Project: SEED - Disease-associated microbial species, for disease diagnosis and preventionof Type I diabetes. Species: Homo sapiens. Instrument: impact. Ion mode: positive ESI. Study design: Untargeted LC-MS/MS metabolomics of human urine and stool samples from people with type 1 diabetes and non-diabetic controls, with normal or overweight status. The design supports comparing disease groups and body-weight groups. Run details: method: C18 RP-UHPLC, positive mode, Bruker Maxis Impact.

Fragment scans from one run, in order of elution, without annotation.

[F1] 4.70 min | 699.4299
369.193[1000],387.203[960],370.195[211],388.206[210],699.430[135],353.227[132],367.204[83],351.182[51],247.084[43]

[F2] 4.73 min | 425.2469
425.246[1000],423.232[403],285.099[84],422.253[66],247.085[57],369.193[50],351.184[37],325.157[35],245.071[31],249.145[31],237.101[30],107.085[26],405.218[25],267.093[25],387.201[24],423.158[24],303.109[24],269.135[23],263.084[23],119.085[22],229.071[22],259.089[22]

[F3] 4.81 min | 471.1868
471.187[1000],263.078[896],301.094[779],245.068[708],319.104[323],227.058[214],283.085[136],302.098[109],264.080[107],357.136[73],281.088[73],107.048[72],259.085[68],469.237[68],245.138[63],320.108[58],227.124[58],246.071[56],469.272[54],189.111[47],209.048[46],468.227[46]

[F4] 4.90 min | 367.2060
367.207[1000],365.192[484],247.083[354],365.222[320],285.097[283],365.134[230],287.115[122],229.072[97],351.183[80],149.094[79],217.073[78],267.086[75],259.082[71],211.061[66],263.081[65],277.216[60],259.118[60],123.079[59],239.092[56],349.198[54],275.202[54],245.066[53]

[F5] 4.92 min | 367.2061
367.207[1000],365.190[560],247.084[490],365.225[411],285.097[308],365.133[228],229.073[179],211.065[114],277.213[97],269.104[97],151.112[83],286.105[79],109.100[78],267.086[78],349.199[78],287.115[72],259.081[67],248.089[66],261.104[66],245.071[64],133.100[60],147.115[59]

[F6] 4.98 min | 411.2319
411.232[1000],285.099[802],409.253[691],247.082[260],409.223[255],267.087[214],229.073[180],286.103[137],303.109[119],387.200[100],408.241[99],283.151[93],297.132[93],269.121[89],271.114[81],268.093[78],245.069[73],248.088[61],149.096[59],263.078[57],367.172[57],369.193[53]

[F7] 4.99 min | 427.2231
427.228[1000],285.099[589],247.083[448],229.073[255],425.249[243],387.202[155],267.088[130],425.214[110],149.057[84],245.066[80],125.094[75],369.193[74],286.100[64],211.062[63],263.076[62],248.087[61],367.174[58],259.084[57],273.099[53],385.189[51],303.110[49],227.127[45]

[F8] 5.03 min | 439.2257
439.225[1000],436.270[869],437.248[642],249.146[159],367.180[64],263.079[58],385.189[56],163.110[54],227.128[52],245.068[47],377.227[45],133.100[43],209.113[43],285.123[43],125.095[42],135.082[42],149.092[42],135.116[40],250.147[39],271.082[36],143.085[36],145.098[36]

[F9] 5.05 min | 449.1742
449.175[1000],333.092[248],447.230[154],447.264[95],133.063[74],276.193[52],125.096[33],334.095[33],229.066[31],245.135[28],227.127[28],233.076[27],193.118[22],241.139[22],259.153[22],446.255[19],191.105[18],291.155[17],429.242[17],121.101[16],209.075[16],203.127[16]

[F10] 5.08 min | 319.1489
319.150[1000],197.113[126],317.168[98],107.047[95],97.100[65],105.068[65],133.066[60],99.043[59],211.066[57],245.063[56],267.084[56],247.079[54],249.076[53],243.052[51],149.057[49],121.099[48],109.100[47],143.003[47],273.096[45],191.105[43],199.062[43],107.088[42]

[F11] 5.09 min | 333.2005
121.027[1000],165.053[915],149.058[686],333.202[240],105.033[185],122.031[72],331.182[72],150.062[70],166.056[67],215.020[41]

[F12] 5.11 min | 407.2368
407.237[1000],405.221[361],105.032[51],243.060[49],347.149[40],333.194[35],163.029[34],365.163[33],263.075[32],249.143[29],369.192[24],245.066[24],241.073[21],259.081[20],351.179[20],107.086[20],227.057[19],387.208[19],165.089[18],367.176[18],141.091[18],121.100[18]

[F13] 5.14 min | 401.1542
401.154[1000],399.231[62],263.078[39],105.034[35],247.083[30],399.176[26],149.057[23],245.067[23],211.131[22],229.075[21],123.079[20],163.075[20],163.113[19],217.074[18],107.048[18],259.083[17],125.095[17],107.085[17],97.101[17],133.061[17],109.099[16],141.092[16]

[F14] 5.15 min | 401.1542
401.154[1000],399.225[36],245.068[30],125.095[24],217.073[23],263.076[23],109.101[21],133.100[19],335.187[18],259.090[17],247.084[16],93.068[16],149.056[15],163.073[15],399.176[15],137.094[14],399.310[14],107.082[14],193.120[14],353.197[14],235.086[13],293.214[13]

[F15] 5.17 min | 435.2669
435.268[1000],433.253[290],335.180[45],432.245[22],417.257[22],227.127[18],249.144[17],351.182[17],417.230[12],333.197[12]

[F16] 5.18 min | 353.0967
353.097[1000],351.210[638],107.084[172],247.084[100],167.105[98],245.066[96],95.084[80],149.055[78],119.084[76],121.102[73],317.179[67],335.180[67],133.099[65],149.095[55],165.088[54],135.077[51],79.053[50],83.083[48],105.037[48],109.098[47],277.215[46],81.068[45]

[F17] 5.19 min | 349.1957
349.195[1000],347.181[478],165.053[390],149.059[321],121.028[143],105.030[113],243.055[105],245.068[101],247.079[67],179.000[67],197.010[64],263.080[61],333.170[58],227.058[56],229.075[54],201.091[52],269.029[52],150.062[51],133.099[50],215.021[49],221.075[47],241.070[46]

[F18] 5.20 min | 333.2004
149.059[1000],165.053[995],333.200[603],121.027[538],105.033[375],166.058[143],150.063[123],195.096[109],93.069[82],331.182[81],121.100[80],109.099[74],317.207[63],331.150[62],95.085[55],97.065[54],247.084[54],133.100[51],147.118[48],107.082[45],241.070[43],125.094[42]

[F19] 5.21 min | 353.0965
353.097[1000],351.210[477],107.085[89],333.196[70],263.078[68],125.095[66],149.059[57],233.071[51],121.100[48],199.066[47],135.075[45],247.086[41],151.108[38],167.106[36],133.099[35],179.104[35],215.023[35],109.099[35],183.071[35],149.096[35],217.076[35],245.064[34]

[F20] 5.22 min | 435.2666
435.268[1000],433.253[351],335.176[41],249.145[27],432.244[23],227.127[21],417.260[16],125.095[16]

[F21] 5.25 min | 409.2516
409.252[1000],407.236[395],263.078[314],387.165[255],245.068[252],227.057[65],388.166[55],369.156[54],351.178[45],261.102[33],264.082[30],281.089[29],389.225[29],406.223[27],125.096[25],243.088[24],347.184[24],107.083[22],247.084[22],246.070[21],285.128[21],217.070[20]

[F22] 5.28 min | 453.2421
453.241[1000],451.262[374],450.255[55],227.126[37],163.111[29],209.114[27],351.181[24],245.064[23],433.253[19],335.178[18],263.077[18],135.115[17],369.190[15],263.158[15]

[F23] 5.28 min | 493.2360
493.235[1000],491.293[101],491.257[98],249.109[36],227.125[33],413.250[26],245.137[25],305.132[21],490.284[18],263.079[17],490.243[15],125.094[14],189.111[12],167.066[12],187.134[12],490.321[11],249.138[10],251.124[10],433.250[10],107.085[10],245.064[10],389.217[9]

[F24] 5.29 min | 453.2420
453.241[1000],451.262[336],450.254[51],227.125[40],263.079[32],335.175[29],163.110[26],209.115[24],351.212[23],267.121[20],285.122[19],211.092[17],245.065[16],301.093[15],229.078[15],393.227[15],135.116[15],351.181[14],433.257[14]

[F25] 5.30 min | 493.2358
493.235[1000],491.291[139],491.254[115],249.106[46],227.126[40],245.136[30],490.286[26],413.250[21],490.243[19],125.093[18],167.069[13],305.130[12],490.342[12],263.079[12],107.084[12],189.109[12],121.100[11],123.115[11],187.131[11],228.128[11],249.141[10],267.117[9]

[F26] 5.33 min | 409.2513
409.251[1000],407.235[406],269.135[36],333.166[32],381.157[29],245.066[27],369.189[27],365.156[26],149.021[25],233.070[25],367.174[24],389.220[24],149.093[22],263.076[22],406.220[21],247.083[21],207.131[20],259.086[19],347.151[19],133.101[18],217.074[18],371.213[18]

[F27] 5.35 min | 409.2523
409.251[1000],407.234[260],367.175[36],351.179[27],269.134[23],349.165[23],353.194[23],365.167[22],263.077[21],363.151[20],333.172[20],247.085[19],245.068[19],406.221[18],389.220[18],183.095[15],273.100[14],125.095[14],95.084[14],347.149[14],145.101[13],371.208[13]

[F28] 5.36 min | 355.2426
355.243[1000],353.226[840],353.197[401],247.085[117],109.100[114],119.086[105],93.068[99],97.066[95],149.093[91],105.068[87],163.108[86],259.081[86],217.070[84],179.105[81],125.058[80],231.056[78],335.190[77],191.105[75],133.102[74],135.114[73],151.108[73],241.080[71]

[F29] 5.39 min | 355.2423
355.241[1000],353.226[903],353.195[373],247.086[162],245.066[155],335.187[141],133.100[115],293.206[113],209.066[100],217.073[100],259.082[95],263.078[90],123.078[90],135.114[86],109.098[86],105.033[85],199.060[83],95.084[77],191.099[74],215.019[74],149.095[74],211.095[72]

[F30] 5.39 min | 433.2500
433.252[1000],431.234[207],389.216[148],431.205[109],367.175[70],349.166[38],217.082[34],371.202[33],363.144[32],247.084[31],385.187[31],390.226[28],261.101[28],345.135[28],229.075[27],107.084[26],245.067[25],351.173[23],430.276[23],375.212[21],147.115[20],249.146[19]

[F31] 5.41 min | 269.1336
267.154[1000],249.144[335],95.083[66],219.051[65],197.010[59],105.069[55],131.033[49],131.085[49],133.098[48],229.078[48],245.071[47],215.016[47],179.002[46],107.081[45],231.087[45],145.099[45],123.079[44],205.035[44],137.095[42],93.069[41],167.018[41],119.083[40]

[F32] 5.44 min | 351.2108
351.210[1000],349.194[394],335.184[115],247.079[67],263.079[57],245.068[54],109.100[46],203.059[44],249.143[42],217.073[41],333.180[39],91.052[38],107.083[37],159.116[37],287.111[35],133.099[35],147.116[35],165.090[33],273.097[33],93.068[32],105.032[31],241.074[31]

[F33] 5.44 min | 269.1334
267.154[1000],249.145[197],123.078[89],81.069[88],149.010[74],217.074[71],227.058[71],107.084[69],109.099[64],245.103[56],263.078[52],121.100[51],247.087[51],93.069[48],179.052[46],139.075[45],91.049[44],79.053[43]

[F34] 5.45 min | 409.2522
409.252[1000],407.235[78],269.134[45],353.197[35],367.175[25],371.207[24],385.185[22],247.086[20],349.168[15],406.225[14],249.144[13],335.190[13],389.215[13],263.078[12],107.085[11],270.137[10],229.069[10],283.148[10],257.042[10],133.099[10],350.169[9],391.240[9]

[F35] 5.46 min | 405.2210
405.219[1000],403.239[236],403.208[175],229.142[104],109.100[74],163.073[70],247.080[62],245.069[57],173.115[45],249.143[45],367.172[42],121.098[40],155.104[39],133.063[38],269.133[37],349.168[37],193.119[36],139.074[34],353.193[33],107.081[32],385.188[31],277.210[29]

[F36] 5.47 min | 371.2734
371.275[1000],109.100[173],353.196[144],229.142[141],155.105[81],229.073[76],247.085[63],369.259[59],277.214[58],149.056[57],335.188[54],107.083[52],119.085[49],93.068[48],231.088[47],95.084[44],123.114[44],147.115[43],217.077[41],354.200[41],105.032[40],135.116[39]

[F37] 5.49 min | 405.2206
405.221[1000],403.239[184],403.207[155],229.140[120],109.100[57],247.082[50],119.084[46],269.136[46],367.174[45],155.105[38],173.116[38],95.085[34],385.182[34],277.216[33],229.074[32],133.098[32],139.073[30],345.202[29],263.077[28],163.073[28],149.094[26],353.196[26]

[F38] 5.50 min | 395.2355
395.236[1000],263.077[287],245.068[237],353.194[181],393.256[180],393.223[173],335.183[102],227.058[102],371.206[91],133.063[34],109.099[33],231.089[32],349.168[31],303.228[30],93.068[30],247.082[30],246.072[30],107.085[29],229.075[28],353.160[28],354.199[27],369.195[27]

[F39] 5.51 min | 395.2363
395.236[1000],263.079[234],245.068[205],393.254[148],393.223[133],353.196[113],371.208[75],335.185[69],227.056[66],249.144[43],303.229[32],81.070[32],133.064[31],259.166[31],107.085[30],351.184[29],247.081[29],246.070[27],209.074[25],95.087[24],371.172[24],165.126[24]

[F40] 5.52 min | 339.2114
339.211[1000],337.102[459],211.092[279],337.193[229],337.232[193],279.153[117],163.073[104],105.033[101],258.961[82],247.084[75],245.071[72],209.056[71],95.085[68],119.085[68],133.099[64],111.042[57],99.044[54],233.150[54],263.082[51],93.068[48],173.047[47],193.083[46]

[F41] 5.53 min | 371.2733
371.273[1000],369.256[107],263.079[72],245.068[70],109.099[53],353.192[49],227.054[46],277.213[45],247.082[44],93.069[43],177.126[43],149.132[39],123.078[38],281.203[38],95.085[36],121.100[36],149.058[35],135.116[34],229.144[33],369.185[32],81.069[32],335.182[32]

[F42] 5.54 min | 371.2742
371.273[1000],369.257[136],263.079[102],245.067[70],149.059[68],353.196[48],147.042[45],109.100[43],147.115[40],95.085[36],163.111[36],91.055[35],227.060[34],133.099[34],247.085[33],215.059[32],259.085[30],229.072[29],81.069[29],351.181[27],123.080[27],155.107[26]

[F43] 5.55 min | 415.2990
415.299[1000],413.283[117],263.077[82],245.067[68],353.197[48],371.205[38],335.185[28],413.231[25],412.271[23],227.054[23],389.217[19],373.226[17],147.041[17],217.082[15],149.057[15],413.193[13],264.084[11],354.200[11],247.089[11],277.096[11],125.095[10],367.175[10]

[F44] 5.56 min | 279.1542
279.154[1000],121.099[146],93.069[141],135.116[125],79.055[111],95.085[105],277.174[105],81.068[98],133.100[94],117.070[87],91.053[81],131.083[81],145.099[80],163.113[70],107.085[65],67.053[58],147.077[55],109.098[54],105.034[52],123.117[52],245.067[50],105.069[49]

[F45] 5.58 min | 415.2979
415.298[1000],413.282[196],353.195[121],335.185[89],371.207[82],373.222[38],147.042[32],263.080[27],413.187[22],229.076[19],233.068[19],149.056[18],245.065[18],354.200[18],247.082[18],317.176[16],105.033[15],372.207[15],125.097[15],217.078[15],231.053[15],336.177[15]

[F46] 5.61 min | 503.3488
503.349[1000],501.332[108],501.275[91],399.148[24],345.199[17],261.104[17],417.154[16],263.078[13],435.166[13],125.094[12],500.310[11],485.289[9],107.083[9],247.087[9],245.066[8],387.147[8],233.073[8],347.210[7],500.258[7],387.211[7],149.058[7],500.181[7]

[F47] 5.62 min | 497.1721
497.172[1000],233.076[218],381.090[211],382.094[52],495.289[27],234.078[24],305.095[20],157.082[14]

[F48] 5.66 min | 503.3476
503.349[1000],501.329[164],501.278[110],399.149[26],417.156[21],500.179[19],345.198[13],381.139[13],247.087[13],500.259[11],435.168[11],263.078[11],189.108[11],245.069[10],135.080[9],261.103[9],125.095[9],293.205[8],319.144[8],267.155[7],233.078[7],369.189[7]

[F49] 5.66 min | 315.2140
149.058[1000],105.032[298],81.069[170],107.084[154],95.086[138],147.114[132],121.100[128],133.100[124],119.084[120],109.099[119],135.116[117],93.068[106],149.129[101],150.060[100],245.066[96],263.076[88],279.226[86],123.116[74],227.059[73],125.094[71],247.082[66],161.132[61]

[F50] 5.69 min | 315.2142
149.058[1000],105.032[328],95.085[226],147.115[124],107.084[117],109.099[113],245.067[112],81.070[110],121.100[109],135.115[108],131.083[101],123.115[92],93.068[76],91.052[74],150.059[73],125.094[72],79.052[68],149.130[63],280.262[60],97.100[58],119.085[58],145.097[56]

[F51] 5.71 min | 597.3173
597.317[1000],595.338[380],409.215[206],437.209[87],211.091[59],410.219[55],227.125[50],594.327[45],387.231[36],189.109[34],369.189[32],125.095[25],351.180[23],371.203[22],438.216[19],439.216[17],379.206[15]

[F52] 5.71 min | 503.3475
503.349[1000],501.331[231],501.277[169],317.169[91],399.142[21],345.197[18],318.171[18],417.155[18],435.169[17],125.095[14],233.077[14],500.263[14],263.078[14],301.094[12],493.300[12],133.085[11],165.089[11],500.184[11],245.067[11],235.092[11],381.140[10],371.207[10]

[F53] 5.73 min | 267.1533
267.153[1000],249.144[238],144.991[190],265.138[138],84.959[95],181.012[93],245.067[83],163.003[80],98.986[69],227.057[59],116.993[57],217.070[47],189.043[45],211.065[44],201.043[40],215.022[40],109.100[39],133.097[39],243.089[39],131.085[37],191.036[37],177.084[36]

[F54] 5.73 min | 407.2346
407.236[1000],405.219[391],263.076[54],404.246[53],247.084[52],121.101[49],109.100[49],245.071[46],279.158[42],97.099[40],249.145[40],271.085[39],123.081[38],177.089[38],257.107[38],259.088[38],147.115[36],229.076[36],349.159[36],404.202[36],261.109[35],125.094[35]

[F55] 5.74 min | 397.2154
397.214[1000],395.105[452],395.200[346],371.206[335],395.236[273],353.194[223],369.190[199],351.179[196],209.069[172],247.081[165],263.079[151],245.065[133],335.184[128],149.099[118],259.082[115],287.109[109],155.066[96],137.059[94],125.059[93],107.083[87],173.077[87],133.103[83]

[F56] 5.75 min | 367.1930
180.988[1000],152.993[815],162.978[504],365.228[291],198.999[227],365.133[213],134.983[184],365.192[104],181.992[90],245.066[74],211.089[66],249.141[60],243.093[54],123.079[51],95.086[50],151.111[50],135.078[45],237.055[43],247.085[42],149.055[40],163.108[40]

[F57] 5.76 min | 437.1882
437.188[1000],435.267[223],303.116[35],371.204[22],369.190[21],263.077[17],434.253[17],353.199[11],245.066[11],351.181[10]

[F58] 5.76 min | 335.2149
335.215[1000],333.202[556],245.068[163],263.078[151],301.094[148],258.958[90],217.075[88],93.068[86],259.119[82],163.110[73],257.101[73],246.073[73],107.083[72],199.062[71],215.054[70],227.056[69],247.085[65],121.100[64],149.095[61],319.219[57],241.099[56],289.127[56]

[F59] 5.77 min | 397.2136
397.215[1000],395.104[410],371.207[388],395.236[260],395.202[222],353.198[217],369.193[151],247.083[143],351.181[139],215.089[135],395.156[131],245.066[125],125.057[119],173.077[114],347.167[105],229.076[103],259.116[100],335.186[99],263.078[97],109.098[97],197.077[86],119.086[84]

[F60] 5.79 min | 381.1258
381.126[1000],379.205[198],379.242[184],119.083[122],379.276[122],245.067[105],135.079[88],351.179[87],365.161[82],193.121[78],353.197[70],369.194[62],263.077[58],221.117[53],259.093[50],163.076[46],261.097[43],179.067[42],229.071[41],371.207[40],133.100[39],207.102[39]

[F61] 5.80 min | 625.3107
622.020[1000],625.311[983],623.023[262],437.208[248],539.998[110],211.091[76],438.212[61],227.125[51],477.982[47],558.008[46]

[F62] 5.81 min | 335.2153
335.215[1000],333.201[170],247.081[122],229.074[58],333.169[53],231.086[42],245.068[42],259.117[41],294.242[35],248.085[30],149.057[29],203.057[27],105.033[26],261.100[25],150.062[23],287.115[22],121.099[22],277.091[21],235.088[21],211.060[20],149.133[20],181.055[20]

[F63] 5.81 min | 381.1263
381.127[1000],213.035[299],379.242[173],379.203[160],379.273[97],245.066[88],259.166[67],335.143[51],263.079[50],193.117[39],351.176[39],259.091[38],135.080[33],195.002[33],243.098[31],119.084[30],378.226[30],121.027[30],109.100[28],176.995[27],93.068[26],336.151[25]
